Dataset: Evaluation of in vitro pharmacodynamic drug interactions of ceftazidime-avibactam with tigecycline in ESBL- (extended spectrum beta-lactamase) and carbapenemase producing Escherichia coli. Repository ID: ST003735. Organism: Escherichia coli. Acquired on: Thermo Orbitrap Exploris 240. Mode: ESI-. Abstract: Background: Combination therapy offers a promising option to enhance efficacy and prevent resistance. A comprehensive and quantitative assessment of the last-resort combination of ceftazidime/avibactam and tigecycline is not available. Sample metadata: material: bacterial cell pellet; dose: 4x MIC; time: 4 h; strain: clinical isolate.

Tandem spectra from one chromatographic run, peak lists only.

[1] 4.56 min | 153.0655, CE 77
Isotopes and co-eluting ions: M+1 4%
41.9987: 100 | 60.6978: 68 | 65.5972: 66 | 68.1101: 69 | 81.0986: 74 | 95.2889: 81

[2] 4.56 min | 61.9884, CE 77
45.9935: 6 | 61.9885: 100

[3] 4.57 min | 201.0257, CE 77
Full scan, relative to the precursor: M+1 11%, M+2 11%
59.0140: 100 | 92.4713: 6 | 95.2913: 7 | 198.7884: 8

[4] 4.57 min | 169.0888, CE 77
72.0093: 46 | 152.0625: 100 | 169.0892: 44

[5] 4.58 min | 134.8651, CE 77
56.9750: 3 | 99.9259: 6 | 134.8657: 100

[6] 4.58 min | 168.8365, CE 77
72.0092: 51 | 97.9783: 32 | 115.9755: 37 | 152.0628: 80 | 168.8360: 100

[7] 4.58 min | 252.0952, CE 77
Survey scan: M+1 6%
67.0512: 15 | 153.0667: 61 | 170.0918: 100 | 201.7634: 15

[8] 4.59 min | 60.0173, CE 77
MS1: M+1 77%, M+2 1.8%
59.0140: 1 | 60.0173: 100

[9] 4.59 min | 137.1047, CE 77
90.0959: 1 | 95.9783: 1 | 137.1048: 100

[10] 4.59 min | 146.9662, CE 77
45.9936: 4 | 61.9885: 100

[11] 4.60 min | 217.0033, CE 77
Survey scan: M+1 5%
59.0139: 100 | 83.8900: 15 | 174.9932: 24 | 179.0967: 13

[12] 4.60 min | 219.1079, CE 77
82.6623: 11 | 113.5252: 15 | 128.3475: 12 | 132.2938: 12 | 134.5050: 11 | 137.1047: 100 | 137.2740: 12 | 174.9736: 14

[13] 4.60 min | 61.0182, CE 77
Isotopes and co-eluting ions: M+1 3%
61.0182: 100

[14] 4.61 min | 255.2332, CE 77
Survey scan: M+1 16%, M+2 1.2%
61.9885: 13 | 255.2333: 100

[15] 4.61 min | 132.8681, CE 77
46.0066: 3 | 117.6405: 3 | 132.8681: 100

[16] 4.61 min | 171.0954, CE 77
93.0184: 29 | 154.0693: 100 | 171.0964: 34

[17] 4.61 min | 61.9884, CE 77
45.9935: 6 | 61.9885: 100

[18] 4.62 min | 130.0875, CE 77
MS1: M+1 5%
45.8095: 1 | 130.0875: 100

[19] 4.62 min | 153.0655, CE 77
40.2414: 83 | 52.2912: 76 | 94.1225: 100 | 120.0045: 77 | 147.8529: 82

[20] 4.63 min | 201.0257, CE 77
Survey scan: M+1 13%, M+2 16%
59.0139: 100 | 131.9732: 5 | 132.0808: 6 | 169.9701: 5 | 201.0265: 6

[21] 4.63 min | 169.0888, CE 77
50.0550: 43 | 57.9812: 42 | 106.8568: 43 | 146.8107: 44 | 152.0625: 100

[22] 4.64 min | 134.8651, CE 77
55.4641: 2 | 64.8307: 2 | 99.3676: 2 | 99.9259: 3 | 126.4610: 2 | 134.8656: 100

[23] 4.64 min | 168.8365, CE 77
72.0092: 42 | 150.9014: 37 | 152.0621: 100 | 168.8369: 88

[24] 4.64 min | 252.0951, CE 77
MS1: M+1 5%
62.4983: 23 | 80.6441: 18 | 128.6103: 18 | 153.0655: 37 | 155.2407: 17 | 170.0914: 100

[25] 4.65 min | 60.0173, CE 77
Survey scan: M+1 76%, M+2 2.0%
60.0173: 100

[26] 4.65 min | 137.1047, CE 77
47.0121: 1 | 73.0670: 1 | 73.0724: 1 | 85.0944: 1 | 93.0369: 1 | 137.1048: 100

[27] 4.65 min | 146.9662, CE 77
45.9935: 4 | 61.9885: 100

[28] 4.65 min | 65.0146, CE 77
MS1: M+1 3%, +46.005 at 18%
52.1971: 2 | 65.0147: 100

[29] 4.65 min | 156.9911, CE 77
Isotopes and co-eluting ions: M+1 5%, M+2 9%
52.5803: 9 | 57.0793: 8 | 59.0139: 100 | 126.4725: 9 | 138.6215: 9

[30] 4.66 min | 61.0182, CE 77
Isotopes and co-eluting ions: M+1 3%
61.0182: 100

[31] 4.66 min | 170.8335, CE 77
54.0069: 20 | 61.9157: 18 | 84.0979: 22 | 129.9037: 23 | 154.0684: 40 | 170.8333: 100

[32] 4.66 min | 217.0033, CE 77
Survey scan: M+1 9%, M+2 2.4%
59.0139: 100 | 62.9683: 9 | 66.6295: 8 | 79.2502: 11 | 174.9928: 21

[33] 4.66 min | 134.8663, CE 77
44.7680: 2 | 52.1248: 3 | 59.2902: 2 | 83.6342: 2 | 99.9260: 4 | 134.8656: 100

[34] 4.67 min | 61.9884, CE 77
45.9935: 6 | 61.9885: 100

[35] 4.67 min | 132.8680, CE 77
59.5602: 2 | 79.2996: 3 | 132.8682: 100

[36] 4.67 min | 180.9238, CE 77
43.0232: 18 | 58.6363: 16 | 59.9031: 15 | 83.0249: 100

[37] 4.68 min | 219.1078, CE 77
137.1045: 100 | 173.0417: 11 | 178.2147: 11 | 180.9030: 11

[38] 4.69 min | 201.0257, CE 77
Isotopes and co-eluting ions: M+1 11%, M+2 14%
59.0139: 100 | 64.0758: 3 | 157.0366: 7 | 185.0809: 4 | 201.0262: 8

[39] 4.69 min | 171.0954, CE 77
154.0694: 100 | 171.0958: 52

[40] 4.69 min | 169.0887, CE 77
72.0088: 49 | 152.0632: 100 | 169.0882: 62

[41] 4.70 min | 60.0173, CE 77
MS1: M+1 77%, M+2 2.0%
60.0173: 100

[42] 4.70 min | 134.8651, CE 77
99.9262: 3 | 108.9023: 2 | 134.8657: 100

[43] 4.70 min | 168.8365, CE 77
72.0090: 36 | 138.9606: 36 | 152.0618: 100 | 168.8365: 92

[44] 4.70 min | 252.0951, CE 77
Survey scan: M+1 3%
72.0093: 23 | 117.9013: 14 | 134.9219: 14 | 153.0661: 53 | 170.0921: 100

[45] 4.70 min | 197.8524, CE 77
45.4391: 14 | 48.7636: 15 | 61.9886: 100 | 78.8721: 14 | 99.4591: 15 | 143.0212: 13

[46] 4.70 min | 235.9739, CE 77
59.0140: 100 | 60.5913: 16 | 62.4654: 17 | 166.8338: 15

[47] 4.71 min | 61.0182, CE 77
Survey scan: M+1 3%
61.0182: 100

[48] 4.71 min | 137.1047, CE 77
90.0956: 1 | 137.1048: 100

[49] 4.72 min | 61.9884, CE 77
45.9935: 7 | 61.9885: 100

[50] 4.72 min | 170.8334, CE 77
102.0454: 22 | 154.0688: 46 | 170.8337: 100

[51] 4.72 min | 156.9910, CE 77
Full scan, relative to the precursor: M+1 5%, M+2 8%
59.0139: 100 | 112.9227: 16

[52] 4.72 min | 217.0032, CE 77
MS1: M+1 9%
52.2742: 7 | 59.0139: 100 | 73.4044: 7 | 112.7853: 7 | 159.7119: 7 | 174.9922: 35 | 217.0026: 8

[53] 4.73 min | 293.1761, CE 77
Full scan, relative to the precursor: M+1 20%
71.0141: 8 | 96.9604: 5 | 192.1153: 9 | 193.1604: 4 | 197.0486: 4 | 217.2627: 4 | 220.1473: 68 | 221.1549: 100 | 236.1055: 66 | 274.8801: 5

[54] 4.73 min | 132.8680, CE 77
45.5884: 2 | 46.6485: 2 | 54.9303: 2 | 73.0238: 2 | 132.8681: 100

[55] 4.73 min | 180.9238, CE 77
58.8113: 28 | 78.5494: 28 | 82.4343: 25 | 83.0253: 100 | 180.9232: 28

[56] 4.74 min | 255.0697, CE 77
54.0720: 8 | 61.9885: 100 | 99.1031: 8 | 249.1739: 9

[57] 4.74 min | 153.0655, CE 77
78.7149: 99 | 80.2810: 91 | 90.3650: 96 | 104.0587: 100

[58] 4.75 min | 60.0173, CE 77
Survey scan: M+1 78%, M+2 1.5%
60.0173: 100

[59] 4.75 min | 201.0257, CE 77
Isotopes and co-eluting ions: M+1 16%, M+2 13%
59.0139: 100 | 91.6186: 3 | 157.0361: 6 | 201.0263: 11

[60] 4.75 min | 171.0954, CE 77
65.8943: 45 | 154.0687: 100 | 171.0949: 60

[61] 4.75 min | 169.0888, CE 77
72.0094: 35 | 111.0686: 20 | 152.0627: 100 | 169.0888: 53

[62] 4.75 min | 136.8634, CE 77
88.0802: 6 | 90.0963: 5 | 136.8629: 100

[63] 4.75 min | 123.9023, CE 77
55.9206: 8 | 108.9792: 8 | 110.8764: 9 | 123.9023: 100
